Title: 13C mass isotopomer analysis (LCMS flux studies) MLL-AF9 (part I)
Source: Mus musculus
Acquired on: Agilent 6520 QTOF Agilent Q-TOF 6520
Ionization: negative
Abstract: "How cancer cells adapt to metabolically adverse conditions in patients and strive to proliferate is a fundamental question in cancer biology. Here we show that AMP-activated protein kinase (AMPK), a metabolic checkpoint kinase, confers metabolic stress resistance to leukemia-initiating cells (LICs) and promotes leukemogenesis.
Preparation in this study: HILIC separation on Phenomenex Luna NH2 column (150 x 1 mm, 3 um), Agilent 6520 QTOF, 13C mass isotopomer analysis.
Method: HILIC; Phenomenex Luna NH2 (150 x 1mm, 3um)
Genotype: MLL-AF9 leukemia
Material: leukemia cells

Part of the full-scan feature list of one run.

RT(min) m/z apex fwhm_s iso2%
27.71 469.111 1.0e4 12 53
27.72 433.135 7.6e3 12 22
27.77 667.146 1.6e4 14 63
27.81 810.528 1.3e5 20 14
27.86 515.150 1.3e5 17 48
27.86 479.173 4.3e4 13 19
27.91 836.542 1.6e4 35 20
27.92 786.529 3.3e5 28 -
27.92 713.185 1.1e5 18 60
27.92 659.198 2.2e4 16 29
27.94 465.130 1.7e4 61 -
27.94 699.495 5.8e3 33 -
27.97 788.534 4.1e4 30 5
28.04 887.564 1.6e4 56 -
28.04 727.113 9.5e3 24 72
28.11 737.177 6.5e3 27 -
28.12 776.152 2.8e4 28 19
28.14 577.124 2.4e4 22 47
28.17 773.152 8.8e4 27 65
28.17 575.116 3.1e4 23 -
28.31 589.169 3.3e4 18 61
28.31 787.204 1.5e4 20 71
28.32 553.192 9.2e3 18 29
28.41 714.507 1.3e4 69 15
28.47 635.209 5.4e5 22 54
28.47 740.523 9.8e3 75 -
28.49 599.231 8.4e4 21 22
28.57 849.171 1.1e4 33 -
28.61 812.544 2.2e4 37 21
28.62 847.171 1.3e4 32 -
28.66 391.288 1.3e4 56 -
28.67 574.495 6.9e3 128 -
28.71 367.243 3.7e4 47 39
28.72 796.546 1.2e4 146 18
28.74 795.550 1.1e4 163 -
28.84 695.175 1.3e5 28 61
28.87 663.189 9.1e3 27 -
28.91 794.547 2.1e4 166 -
28.91 913.580 1.6e4 31 -
28.92 910.261 7.4e3 27 24
28.94 907.262 1.7e4 30 76
28.96 443.239 1.0e4 40 -
29.02 709.226 1.8e4 29 64
29.04 854.277 6.5e3 29 -
29.11 837.549 2.4e4 42 -
29.11 853.275 9.4e3 29 -
29.26 839.559 6.4e3 60 -
29.31 863.566 2.0e5 41 15
29.32 967.229 1.5e4 47 83
29.51 465.124 6.9e3 7 -
29.62 722.512 4.6e4 131 -
29.67 723.515 2.2e4 132 -
29.72 389.307 2.5e4 55 -
29.76 889.581 2.5e4 55 -
29.82 890.587 1.4e4 54 -
29.84 748.527 1.4e4 146 -
29.87 793.307 9.6e3 35 -
29.89 829.284 5.4e4 36 66
29.89 749.530 7.6e3 138 -
29.92 794.309 6.1e3 37 -
30.01 465.139 6.8e3 15 -
30.19 465.122 6.8e3 18 -
30.29 788.544 1.0e5 56 -
30.29 465.166 5.8e3 17 -
30.36 465.141 6.5e3 31 -
30.52 818.613 1.6e4 270 -
30.54 890.253 6.3e3 65 -
30.59 891.251 7.0e3 69 -
30.62 889.251 8.4e3 69 -
31.01 699.515 2.2e4 67 -
31.06 698.512 5.3e4 63 -
31.17 819.617 8.5e3 273 -
31.21 700.523 8.2e3 94 -
31.24 846.601 6.0e3 166 -
31.27 845.617 7.8e3 173 -
31.32 724.526 1.7e4 145 -
31.36 465.141 7.5e3 53 -
31.37 725.529 8.7e3 126 -
31.39 820.574 2.6e4 164 -
31.42 515.280 1.9e4 57 54
31.42 822.565 1.1e4 145 -
31.56 844.612 1.5e4 163 -
31.59 821.575 1.3e4 169 -
31.76 1025.361 8.2e3 74 -
31.86 1023.361 9.9e3 77 -
32.01 791.542 1.0e4 66 -
32.06 790.539 1.9e4 66 -
32.44 465.141 6.6e3 58 -
32.67 754.552 7.8e3 145 -
32.79 780.568 1.7e4 147 -
32.84 804.610 9.1e3 153 -
32.91 782.566 8.3e3 150 -
33.11 890.639 7.2e3 71 -
33.71 716.522 2.3e4 121 -
33.84 767.542 3.9e4 109 -
33.86 465.155 5.8e3 6 -
33.89 717.526 1.1e4 123 -
33.97 766.539 8.0e4 112 -
33.99 465.151 5.9e3 41 -
